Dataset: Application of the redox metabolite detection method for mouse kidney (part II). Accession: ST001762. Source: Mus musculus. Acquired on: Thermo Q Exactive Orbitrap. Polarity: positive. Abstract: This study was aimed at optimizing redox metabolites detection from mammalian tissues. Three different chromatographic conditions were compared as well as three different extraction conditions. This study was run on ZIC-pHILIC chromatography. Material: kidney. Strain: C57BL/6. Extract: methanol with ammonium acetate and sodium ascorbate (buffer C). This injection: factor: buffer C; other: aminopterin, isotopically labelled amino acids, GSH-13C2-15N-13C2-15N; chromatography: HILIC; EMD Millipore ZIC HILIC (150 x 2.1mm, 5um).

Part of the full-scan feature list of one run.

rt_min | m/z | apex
3.70 | 304.175 | 1.1e5
3.70 | 170.064 | 8.2e4
3.70 | 171.100 | 7.9e4
3.72 | 231.134 | 9.9e5
3.72 | 351.170 | 3.4e5
3.72 | 287.103 | 2.1e5
3.72 | 232.118 | 1.7e5
3.72 | 144.927 | 1.4e5
3.72 | 206.085 | 1.3e5
3.72 | 304.223 | 1.2e5
3.72 | 217.064 | 1.1e5
3.72 | 121.051 | 9.6e4
3.72 | 449.367 | 8.7e4
3.75 | 265.121 | 1.0e6
3.75 | 222.079 | 5.4e5
3.75 | 160.133 | 4.7e5
3.75 | 158.154 | 4.6e5
3.75 | 306.112 | 4.1e5
3.75 | 143.107 | 1.7e5
3.75 | 878.815 | 1.1e5
3.75 | 357.213 | 1.0e5
3.75 | 877.804 | 1.0e5
3.75 | 874.785 | 1.0e5
3.75 | 179.048 | 8.3e4
3.75 | 254.102 | 8.1e4
3.77 | 169.061 | 7.8e5
3.77 | 142.086 | 5.7e5
3.77 | 232.145 | 4.5e5
3.77 | 388.233 | 4.2e5
3.77 | 407.269 | 3.6e5
3.77 | 379.238 | 3.4e5
3.77 | 269.160 | 3.3e5
3.77 | 151.061 | 3.2e5
3.77 | 255.134 | 2.6e5
3.77 | 240.035 | 2.4e5
3.77 | 399.128 | 2.3e5
3.77 | 113.071 | 2.3e5
3.77 | 902.816 | 2.2e5
3.77 | 174.076 | 2.0e5
3.77 | 332.207 | 2.0e5
3.77 | 254.186 | 1.7e5
3.77 | 285.093 | 1.5e5
3.77 | 162.022 | 1.5e5
3.77 | 329.041 | 1.3e5
3.77 | 280.129 | 1.2e5
3.77 | 930.847 | 1.2e5
3.77 | 415.101 | 1.2e5
3.77 | 715.338 | 1.2e5
3.77 | 286.140 | 9.6e4
3.77 | 812.670 | 9.5e4
3.77 | 490.239 | 9.4e4
3.77 | 303.077 | 9.4e4
3.77 | 829.555 | 9.4e4
3.77 | 359.131 | 9.3e4
3.77 | 206.118 | 9.2e4
3.77 | 731.170 | 9.1e4
3.77 | 467.163 | 9.0e4
3.77 | 465.377 | 8.8e4
3.77 | 905.835 | 8.8e4
3.77 | 354.285 | 8.7e4
3.77 | 151.012 | 8.3e4
3.80 | 240.102 | 1.1e6
3.80 | 231.080 | 3.0e5
3.80 | 155.081 | 2.9e5
3.80 | 267.137 | 2.8e5
3.80 | 168.065 | 2.2e5
3.80 | 232.138 | 2.0e5
3.80 | 274.139 | 1.8e5
3.80 | 241.093 | 1.6e5
3.80 | 461.254 | 1.4e5
3.80 | 243.133 | 1.4e5
3.80 | 181.053 | 1.3e5
3.80 | 336.074 | 1.2e5
3.80 | 180.110 | 9.4e4
3.80 | 252.123 | 9.2e4
3.80 | 291.064 | 9.2e4
3.80 | 294.227 | 9.2e4
3.80 | 166.098 | 9.0e4
3.80 | 192.138 | 7.9e4
3.82 | 226.111 | 1.0e5
3.82 | 173.081 | 9.2e4
3.85 | 134.060 | 2.4e5
3.85 | 85.028 | 1.9e5
3.85 | 380.241 | 1.0e5
3.85 | 251.000 | 8.1e4
3.87 | 272.070 | 3.2e5
3.87 | 113.023 | 2.6e5
3.87 | 312.130 | 2.2e5
3.87 | 310.165 | 2.0e5
3.87 | 255.116 | 1.1e5
3.87 | 144.102 | 9.6e4
3.87 | 300.191 | 8.3e4
3.90 | 261.144 | 7.8e5
3.90 | 146.081 | 3.2e5
3.90 | 319.197 | 1.8e5
3.90 | 431.097 | 1.5e5
3.90 | 102.091 | 9.8e4
3.90 | 159.149 | 9.6e4
3.90 | 415.211 | 7.8e4
3.92 | 128.071 | 4.9e5
3.92 | 222.043 | 3.0e5
3.92 | 283.103 | 3.0e5
3.92 | 730.167 | 2.7e5
3.92 | 233.151 | 2.2e5
3.92 | 158.118 | 1.0e5
3.92 | 495.239 | 8.8e4
3.94 | 118.123 | 4.5e5
3.94 | 306.202 | 2.7e5
3.94 | 170.081 | 1.7e5
3.94 | 349.208 | 1.1e5
3.94 | 232.249 | 9.2e4
3.94 | 726.560 | 8.5e4
3.97 | 212.103 | 1.2e6
3.97 | 173.100 | 2.6e5
3.99 | 275.160 | 1.5e5
3.99 | 197.128 | 1.3e5
3.99 | 348.238 | 1.2e5
3.99 | 168.123 | 7.9e4
4.02 | 714.836 | 1.8e5
4.02 | 156.998 | 1.5e5
4.02 | 347.040 | 1.1e5
4.02 | 227.102 | 8.4e4
4.04 | 219.134 | 6.1e5
4.04 | 113.034 | 5.2e5
4.04 | 254.069 | 3.8e5
4.04 | 341.101 | 3.5e5
4.04 | 253.093 | 3.0e5
4.04 | 158.081 | 2.9e5
4.04 | 235.012 | 2.9e5
4.04 | 160.097 | 2.7e5
4.04 | 191.039 | 1.7e5
4.04 | 236.106 | 1.2e5
4.07 | 74.060 | 9.7e4
4.09 | 211.105 | 2.3e5
4.09 | 212.090 | 2.0e5
4.09 | 118.086 | 1.2e5
4.09 | 261.163 | 1.1e5
4.09 | 192.045 | 1.0e5
4.09 | 371.315 | 9.8e4
4.09 | 227.079 | 8.1e4
4.12 | 213.030 | 4.0e5
4.12 | 174.022 | 3.3e5
4.12 | 229.004 | 2.4e5
4.12 | 282.142 | 1.4e5
4.12 | 406.207 | 1.4e5
4.12 | 210.043 | 1.4e5
4.12 | 135.026 | 1.1e5
4.12 | 304.150 | 7.8e4
4.14 | 296.135 | 1.6e5
4.14 | 256.118 | 1.4e5
4.14 | 250.986 | 9.2e4
4.14 | 269.100 | 7.9e4
4.17 | 276.180 | 1.1e6
4.17 | 191.058 | 1.9e5
4.17 | 156.065 | 9.0e4
4.17 | 250.086 | 8.0e4
4.19 | 262.176 | 1.2e6
4.19 | 136.023 | 7.6e5
4.19 | 251.077 | 4.0e5
4.19 | 245.113 | 2.7e5
4.19 | 204.087 | 2.4e5
4.19 | 234.133 | 2.3e5
4.19 | 193.052 | 1.7e5
4.19 | 194.052 | 1.7e5
4.19 | 374.063 | 1.6e5
4.19 | 249.144 | 1.6e5
4.19 | 132.065 | 1.5e5
4.19 | 192.048 | 1.3e5
4.19 | 136.031 | 1.1e5
4.19 | 234.982 | 1.1e5
4.19 | 264.107 | 1.1e5
4.19 | 298.096 | 1.0e5
4.19 | 162.076 | 1.0e5
4.19 | 141.091 | 9.5e4
4.19 | 152.057 | 9.4e4
4.19 | 434.239 | 8.8e4
4.22 | 260.160 | 8.8e5
4.22 | 112.076 | 1.2e5
4.22 | 282.191 | 1.0e5
4.22 | 411.162 | 9.5e4
4.22 | 135.026 | 8.7e4
4.22 | 573.491 | 8.5e4
4.24 | 135.030 | 5.6e5
4.24 | 252.107 | 2.1e5
4.24 | 199.108 | 1.7e5
4.24 | 297.058 | 1.5e5
4.24 | 76.039 | 9.2e4
4.27 | 331.057 | 1.0e6
4.27 | 160.133 | 6.4e5
4.27 | 306.061 | 4.9e5
4.27 | 273.144 | 3.2e5
4.27 | 347.031 | 3.2e5
4.27 | 184.097 | 2.4e5
4.27 | 316.150 | 1.1e5
4.27 | 139.112 | 1.0e5
4.27 | 282.221 | 8.8e4
4.29 | 242.099 | 1.3e6
4.29 | 186.076 | 5.7e5
4.29 | 157.170 | 3.8e5
4.29 | 240.071 | 3.3e5
4.29 | 354.133 | 2.9e5
4.29 | 265.175 | 2.9e5
4.29 | 311.164 | 2.8e5
4.29 | 290.207 | 2.3e5
4.29 | 172.080 | 1.4e5
4.29 | 388.053 | 1.2e5
4.29 | 172.060 | 1.1e5
4.29 | 340.103 | 1.1e5
4.29 | 291.172 | 1.1e5
4.29 | 162.998 | 1.0e5
4.29 | 276.126 | 9.8e4
4.29 | 192.138 | 9.6e4
4.29 | 293.207 | 9.2e4
4.29 | 135.026 | 9.0e4
4.29 | 116.107 | 8.3e4
4.32 | 318.202 | 3.0e5
4.32 | 258.073 | 3.0e5
4.32 | 240.036 | 2.2e5
4.32 | 330.102 | 1.7e5
4.32 | 243.134 | 1.1e5
4.32 | 322.036 | 1.1e5
4.32 | 295.069 | 1.1e5
4.32 | 353.039 | 1.1e5
4.32 | 226.128 | 9.5e4
4.32 | 136.105 | 9.2e4
4.32 | 90.055 | 8.7e4
4.32 | 848.769 | 8.1e4
4.32 | 282.982 | 7.8e4
4.34 | 279.095 | 2.6e5
4.34 | 246.114 | 1.4e5
4.34 | 437.345 | 1.1e5
4.34 | 438.379 | 8.4e4
4.36 | 220.114 | 4.3e5
4.36 | 391.284 | 3.9e5
4.36 | 258.109 | 2.3e5
4.36 | 369.149 | 2.3e5
4.36 | 267.008 | 2.0e5
4.36 | 288.101 | 1.8e5
4.36 | 366.141 | 1.8e5
4.36 | 381.188 | 1.7e5
4.36 | 333.148 | 1.2e5
4.36 | 339.999 | 1.2e5
4.36 | 324.092 | 1.0e5
4.36 | 361.208 | 8.4e4
4.39 | 203.052 | 6.0e5
4.39 | 202.107 | 4.8e5
4.39 | 263.069 | 4.6e5
4.39 | 240.170 | 1.8e5
4.39 | 220.129 | 1.7e5
4.39 | 160.079 | 1.5e5
4.39 | 308.127 | 1.4e5
4.39 | 434.335 | 1.2e5
4.39 | 240.142 | 1.0e5
4.39 | 208.064 | 8.9e4
4.41 | 259.201 | 4.5e5
4.41 | 177.106 | 4.4e5
4.41 | 163.060 | 1.6e5
4.41 | 245.027 | 1.4e5
4.41 | 850.784 | 1.2e5
4.41 | 220.103 | 9.7e4
4.41 | 181.071 | 8.5e4
4.41 | 117.102 | 7.9e4
4.44 | 235.074 | 2.5e5
4.44 | 193.064 | 1.2e5
4.46 | 355.172 | 3.3e5
4.46 | 271.092 | 3.0e5
4.46 | 274.165 | 9.0e4
4.49 | 178.053 | 3.5e5
4.49 | 297.181 | 2.9e5
4.49 | 200.164 | 1.8e5
4.49 | 214.180 | 1.5e5
4.49 | 211.180 | 8.1e4
4.51 | 203.103 | 6.0e5
4.51 | 424.110 | 1.9e5
4.54 | 137.059 | 9.9e5
4.54 | 136.058 | 3.7e5
4.54 | 240.134 | 3.2e5
4.54 | 119.035 | 3.0e5
4.54 | 311.037 | 2.0e5
4.54 | 221.149 | 1.3e5
4.54 | 136.069 | 1.2e5
4.54 | 203.183 | 9.8e4
4.54 | 532.385 | 8.8e4
4.56 | 250.038 | 6.0e5
4.56 | 136.056 | 3.9e5
4.56 | 260.149 | 3.1e5
4.56 | 346.222 | 2.6e5
4.56 | 136.066 | 2.0e5
4.56 | 360.213 | 1.8e5
4.56 | 246.062 | 1.2e5
4.56 | 333.177 | 1.2e5
4.56 | 115.087 | 1.1e5
4.56 | 424.342 | 9.3e4
4.56 | 350.326 | 8.1e4
4.56 | 573.492 | 7.9e4
4.59 | 249.120 | 2.5e5
4.59 | 330.191 | 8.2e4
4.61 | 158.096 | 1.9e5
4.61 | 402.114 | 1.1e5
4.61 | 210.134 | 9.9e4
4.61 | 144.927 | 8.0e4
4.64 | 245.059 | 1.0e6
4.64 | 139.042 | 1.4e5
4.64 | 328.011 | 1.2e5
4.64 | 171.100 | 1.0e5
4.64 | 126.022 | 9.6e4
4.64 | 414.199 | 8.7e4
4.64 | 576.411 | 8.2e4
4.66 | 114.062 | 2.0e5
4.66 | 446.121 | 1.2e5
4.66 | 167.076 | 1.0e5
4.66 | 121.966 | 9.7e4
4.66 | 217.191 | 9.5e4
4.66 | 117.091 | 9.2e4
4.66 | 113.107 | 9.1e4
4.66 | 105.954 | 8.8e4
4.69 | 86.060 | 1.4e5
4.69 | 193.143 | 1.0e5
4.69 | 253.093 | 9.5e4
4.69 | 114.099 | 8.2e4
4.71 | 182.030 | 4.6e5
4.71 | 114.061 | 2.3e5
4.71 | 114.063 | 2.1e5
4.71 | 138.055 | 2.0e5
4.71 | 279.131 | 1.9e5
4.71 | 215.139 | 1.7e5
4.71 | 192.102 | 1.7e5
4.71 | 152.022 | 1.5e5
4.71 | 217.082 | 1.4e5
4.71 | 281.099 | 1.3e5
4.71 | 114.072 | 1.0e5
4.71 | 120.056 | 8.8e4
4.71 | 322.295 | 8.3e4
4.74 | 285.155 | 6.7e5
4.74 | 136.048 | 5.0e5
4.74 | 115.063 | 4.8e5
4.74 | 156.065 | 1.7e5
4.74 | 457.221 | 1.7e5
4.74 | 250.110 | 1.5e5
4.74 | 116.053 | 1.2e5
4.74 | 344.207 | 1.1e5
4.74 | 366.152 | 1.1e5
4.74 | 192.168 | 9.5e4
4.74 | 251.000 | 8.7e4
4.74 | 102.091 | 8.0e4
4.76 | 146.081 | 2.6e5
4.76 | 245.149 | 2.5e5
4.76 | 242.222 | 2.1e5
4.76 | 86.071 | 1.2e5
4.76 | 180.032 | 1.2e5
4.76 | 228.122 | 9.6e4
4.76 | 267.134 | 8.8e4
4.76 | 183.078 | 8.2e4
4.78 | 339.141 | 7.1e5
4.78 | 146.117 | 5.3e5
4.78 | 438.093 | 4.1e5
4.78 | 285.051 | 1.9e5
4.78 | 143.081 | 1.9e5
4.78 | 185.092 | 1.8e5
4.78 | 283.128 | 1.5e5
4.78 | 169.133 | 1.3e5
4.78 | 236.113 | 9.4e4
4.78 | 268.127 | 8.6e4
4.78 | 144.102 | 8.0e4
4.81 | 283.032 | 2.9e5
4.81 | 248.064 | 2.7e5
4.81 | 434.145 | 1.9e5
4.81 | 305.014 | 1.7e5
4.81 | 454.066 | 1.7e5
4.81 | 264.038 | 1.4e5
4.81 | 85.028 | 1.1e5
4.81 | 456.065 | 1.1e5
4.81 | 294.227 | 1.0e5
4.81 | 449.367 | 9.7e4
4.81 | 237.090 | 9.3e4
4.81 | 811.668 | 8.9e4
4.83 | 226.082 | 1.3e6
4.83 | 129.105 | 8.1e5
4.83 | 250.051 | 3.6e5
4.83 | 371.032 | 2.6e5
4.83 | 166.093 | 2.5e5
4.83 | 166.079 | 2.5e5
4.83 | 814.573 | 1.9e5
4.83 | 533.111 | 1.0e5
4.83 | 787.666 | 9.8e4
4.83 | 123.040 | 8.2e4
4.86 | 298.114 | 7.8e5
4.86 | 234.077 | 5.2e5
4.86 | 166.079 | 3.1e5
4.86 | 158.110 | 1.8e5
4.86 | 440.089 | 1.5e5
4.86 | 454.120 | 1.3e5
4.86 | 301.025 | 8.0e4
4.86 | 285.144 | 8.0e4
4.88 | 241.154 | 9.2e5
4.88 | 267.058 | 7.7e5
4.88 | 289.040 | 3.4e5
4.88 | 131.049 | 2.7e5
4.88 | 188.037 | 2.6e5
4.88 | 194.085 | 2.5e5
